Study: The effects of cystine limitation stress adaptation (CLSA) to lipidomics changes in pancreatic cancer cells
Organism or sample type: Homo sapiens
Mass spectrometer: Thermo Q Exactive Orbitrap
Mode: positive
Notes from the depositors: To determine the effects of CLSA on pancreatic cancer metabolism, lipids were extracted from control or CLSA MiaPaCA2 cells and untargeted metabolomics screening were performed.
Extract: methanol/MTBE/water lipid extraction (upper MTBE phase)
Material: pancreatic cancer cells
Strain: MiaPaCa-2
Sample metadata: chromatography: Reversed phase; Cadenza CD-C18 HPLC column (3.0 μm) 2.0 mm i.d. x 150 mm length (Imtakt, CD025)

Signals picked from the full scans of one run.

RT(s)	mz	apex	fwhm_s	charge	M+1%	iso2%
6	144.1748	3.7e6	15	-	-	-
23	144.1748	4.5e6	15	-	-	-
23	187.0966	3.3e5	28	-	-	-
27	461.2940	3.8e5	18	-	-	-
38	144.1747	3.9e6	13	-	-	-
56	409.2262	4.3e5	18	-	-	-
59	186.0438	3.2e5	30	-	-	-
63	194.1541	4.8e5	108	-	-	-
74	243.1228	4.3e5	18	-	-	-
74	488.3585	3.4e5	36	-	-	-
77	182.9853	3.7e5	10	-	-	-
80	560.3795	4.1e5	22	-	-	-
84	446.2389	3.3e5	18	-	-	-
87	578.3898	4.0e5	35	-	-	-
89	422.3114	3.3e5	37	-	-	-
109	339.1415	1.2e6	25	-	-	-
109	423.2756	9.1e5	13	-	-	-
111	167.0929	5.4e6	11	-	-	-
111	305.0511	4.9e6	9	-	-	-
111	274.8813	4.3e6	11	-	-	-
111	476.3069	3.8e6	11	-	-	-
111	520.3330	3.3e6	11	-	-	-
111	162.1125	3.3e6	11	-	-	-
111	336.0737	3.2e6	11	-	-	-
111	314.0917	2.9e6	15	-	-	-
111	157.1701	2.8e6	15	-	-	-
111	383.1678	2.5e6	15	-	-	-
111	564.3591	2.3e6	11	-	-	-
111	299.2442	2.3e6	15	-	-	-
111	327.1415	2.3e6	15	1	31	-
111	185.1286	2.1e6	9	-	-	-
111	216.1960	2.1e6	21	-	-	-
111	367.1727	1.4e6	11	-	-	-
111	258.1101	1.4e6	11	-	-	-
111	385.1834	1.0e6	15	-	-	-
111	196.8652	9.8e5	11	-	-	-
111	267.1454	9.5e5	11	-	-	-
111	198.8623	8.9e5	11	-	-	-
111	441.2096	8.5e5	11	-	-	-
111	397.1835	5.8e5	11	-	-	-
111	246.2065	5.8e5	37	-	-	-
114	195.1229	4.9e6	12	-	-	-
114	239.1490	4.9e6	12	-	-	-
114	219.1130	4.4e6	12	-	-	-
114	599.3909	3.9e6	15	1	23	-
114	272.1856	3.4e6	27	-	-	-
114	170.0813	3.3e6	12	-	-	-
114	321.1310	3.3e6	12	-	-	-
114	180.1021	2.7e6	12	-	-	-
114	277.1048	2.7e6	12	-	-	-
114	287.2442	2.6e6	12	-	-	-
114	298.0970	2.5e6	12	-	-	-
114	365.1572	2.4e6	12	-	-	-
114	311.1466	2.2e6	15	-	-	-
114	253.1047	1.9e6	15	-	-	-
114	251.1255	1.9e6	13	-	-	-
114	151.0966	1.9e6	12	-	-	-
114	267.1205	1.7e6	16	-	-	-
114	279.1204	1.6e6	12	-	-	-
114	293.1360	1.5e6	19	-	-	-
114	453.2099	1.5e6	9	-	-	-
114	416.2278	1.4e6	16	-	-	-
114	289.1634	1.4e6	19	-	-	-
114	323.1466	1.3e6	21	-	-	-
114	198.1280	1.1e6	12	-	-	-
114	399.1417	1.0e6	14	-	-	-
114	237.1102	9.9e5	16	-	-	-
114	231.1214	9.5e5	23	-	-	-
114	255.1208	9.1e5	15	-	-	-
114	146.1177	8.6e5	12	-	-	-
114	283.1163	6.8e5	23	-	-	-
114	309.1308	6.7e5	15	-	-	-
114	381.1882	6.6e5	11	-	-	-
114	460.2540	5.1e5	18	-	-	-
118	166.0864	5.3e6	16	-	-	-
118	218.1388	4.7e6	13	-	-	-
118	246.1701	3.9e6	16	-	-	-
118	233.0786	3.5e6	13	-	-	-
118	227.1755	3.2e6	13	-	-	-
118	244.1545	3.1e6	19	-	-	-
118	220.1180	3.0e6	16	-	-	-
118	258.1701	2.9e6	16	-	-	-
118	183.1018	2.7e6	16	-	-	-
118	274.1648	2.6e6	16	-	-	-
118	260.1493	2.3e6	22	-	-	-
118	272.1493	2.1e6	16	-	-	-
118	193.1436	2.0e6	16	-	-	-
118	188.1283	2.0e6	13	-	-	-
118	202.1439	2.0e6	13	-	-	-
118	202.1075	1.9e6	16	-	-	-
118	230.1389	1.7e6	16	-	-	-
118	171.1017	1.6e6	21	-	-	-
118	269.1362	1.6e6	10	-	-	-
118	295.1525	1.6e6	28	-	-	-
118	216.1234	1.5e6	16	-	-	-
118	201.1119	1.5e6	18	-	-	-
118	167.1068	1.5e6	19	-	-	-
118	181.1224	1.3e6	19	-	-	-
118	267.1578	1.2e6	13	-	-	-
118	185.1177	1.1e6	15	-	-	-
